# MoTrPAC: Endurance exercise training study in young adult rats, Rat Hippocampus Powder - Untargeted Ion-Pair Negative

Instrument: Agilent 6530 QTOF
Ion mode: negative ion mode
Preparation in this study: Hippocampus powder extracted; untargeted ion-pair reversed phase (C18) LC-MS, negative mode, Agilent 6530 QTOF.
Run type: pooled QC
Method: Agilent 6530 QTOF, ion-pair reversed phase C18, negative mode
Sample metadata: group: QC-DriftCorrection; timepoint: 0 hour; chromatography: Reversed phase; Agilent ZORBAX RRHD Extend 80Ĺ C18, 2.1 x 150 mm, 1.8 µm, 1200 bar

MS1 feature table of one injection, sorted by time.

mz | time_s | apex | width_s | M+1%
1015.951 | 67 | 4.3e3 | 6 | -
844.878 | 67 | 4.2e3 | 6 | -
983.932 | 67 | 4.0e3 | 5 | 54
323.015 | 67 | 4.0e3 | 6 | -
749.030 | 67 | 3.2e3 | 6 | -
496.985 | 67 | 2.9e3 | 7 | -
1000.967 | 67 | 2.8e3 | 6 | -
1050.940 | 67 | 2.7e3 | 6 | -
159.000 | 67 | 2.6e3 | 4 | -
934.937 | 67 | 2.5e3 | 6 | -
1026.870 | 67 | 2.4e3 | 6 | -
979.946 | 67 | 2.2e3 | 9 | -
1179.402 | 67 | 2.1e3 | 4 | -
732.921 | 68 | 5.2e3 | 8 | -
928.887 | 68 | 4.9e3 | 6 | -
618.964 | 68 | 4.9e3 | 8 | -
1187.946 | 68 | 4.7e3 | 8 | -
354.964 | 68 | 4.7e3 | 6 | -
830.903 | 68 | 4.7e3 | 6 | -
1120.855 | 68 | 4.6e3 | 6 | -
1098.955 | 68 | 4.5e3 | 6 | 49
254.983 | 68 | 4.3e3 | 6 | -
1074.433 | 68 | 4.2e3 | 6 | -
1123.425 | 68 | 4.2e3 | 7 | 110
1129.912 | 68 | 4.2e3 | 7 | -
1122.850 | 68 | 4.0e3 | 5 | -
1178.903 | 68 | 4.0e3 | 5 | -
1097.946 | 68 | 3.9e3 | 9 | -
1172.417 | 68 | 3.9e3 | 4 | -
1039.915 | 68 | 3.8e3 | 6 | -
1197.938 | 68 | 3.7e3 | 4 | -
1179.956 | 68 | 3.7e3 | 6 | -
1073.429 | 68 | 3.6e3 | 4 | -
1164.428 | 68 | 3.6e3 | 7 | 76
1048.956 | 68 | 3.5e3 | 4 | 83
1048.898 | 68 | 3.4e3 | 6 | 70
1122.419 | 68 | 3.2e3 | 4 | -
1171.413 | 68 | 3.1e3 | 4 | -
1196.438 | 68 | 3.0e3 | 4 | -
967.958 | 68 | 3.0e3 | 6 | -
1107.447 | 68 | 2.9e3 | 7 | -
1109.001 | 68 | 2.8e3 | 6 | -
1130.414 | 68 | 2.8e3 | 6 | 212
519.985 | 68 | 2.8e3 | 6 | -
1147.440 | 68 | 2.8e3 | 7 | 180
1082.418 | 68 | 2.5e3 | 8 | -
536.954 | 68 | 2.3e3 | 4 | -
1016.449 | 68 | 2.3e3 | 4 | -
1027.998 | 70 | 2.1e3 | 8 | -
325.125 | 74 | 4.9e3 | 3 | -
316.117 | 74 | 3.5e3 | 3 | -
242.080 | 74 | 2.4e3 | 4 | -
127.051 | 74 | 1.9e3 | 3 | -
115.921 | 74 | 1.2e3 | 7 | -
410.127 | 75 | 4.2e3 | 4 | -
660.159 | 75 | 3.0e3 | 4 | -
653.119 | 75 | 2.6e3 | 6 | -
528.107 | 75 | 2.0e3 | 5 | -
537.005 | 75 | 1.8e3 | 4 | -
459.140 | 76 | 3.3e3 | 4 | -
596.163 | 76 | 2.1e3 | 4 | -
464.077 | 76 | 1.1e3 | 4 | -
466.124 | 77 | 2.5e3 | 8 | -
508.127 | 77 | 2.5e3 | 4 | -
601.202 | 78 | 3.7e3 | 4 | -
1156.400 | 78 | 3.0e3 | 8 | -
364.091 | 78 | 2.0e3 | 6 | -
518.226 | 79 | 4.8e3 | 4 | -
126.004 | 79 | 3.9e3 | 9 | -
1073.394 | 79 | 3.3e3 | 4 | 40
111.948 | 79 | 1.3e3 | 6 | -
669.202 | 79 | 1.0e3 | 6 | -
1041.493 | 80 | 3.9e3 | 4 | -
1079.449 | 80 | 2.7e3 | 5 | 43
276.132 | 80 | 2.1e3 | 4 | -
669.339 | 80 | 1.8e3 | 4 | -
670.265 | 80 | 1.1e3 | 4 | -
1045.011 | 81 | 4.4e3 | 4 | -
692.295 | 81 | 3.0e3 | 4 | -
676.321 | 81 | 1.9e3 | 4 | -
561.225 | 81 | 1.8e3 | 4 | -
686.240 | 81 | 1.1e3 | 4 | -
628.179 | 81 | 1.1e3 | 5 | -
283.114 | 82 | 3.3e3 | 4 | -
472.179 | 82 | 2.6e3 | 4 | -
430.151 | 82 | 2.5e3 | 4 | -
796.285 | 82 | 2.3e3 | 4 | -
169.063 | 83 | 1.4e3 | 6 | -
313.128 | 84 | 3.8e3 | 4 | -
637.211 | 84 | 3.6e3 | 4 | -
425.146 | 84 | 1.5e3 | 4 | -
617.146 | 84 | 1.3e3 | 6 | -
196.028 | 84 | 1.3e3 | 6 | -
307.075 | 84 | 1.1e3 | 8 | -
919.251 | 85 | 4.9e3 | 3 | -
595.166 | 85 | 4.4e3 | 4 | -
1060.270 | 85 | 4.0e3 | 4 | -
877.204 | 85 | 3.9e3 | 4 | 21
830.228 | 85 | 3.0e3 | 8 | 31
506.144 | 85 | 2.7e3 | 5 | -
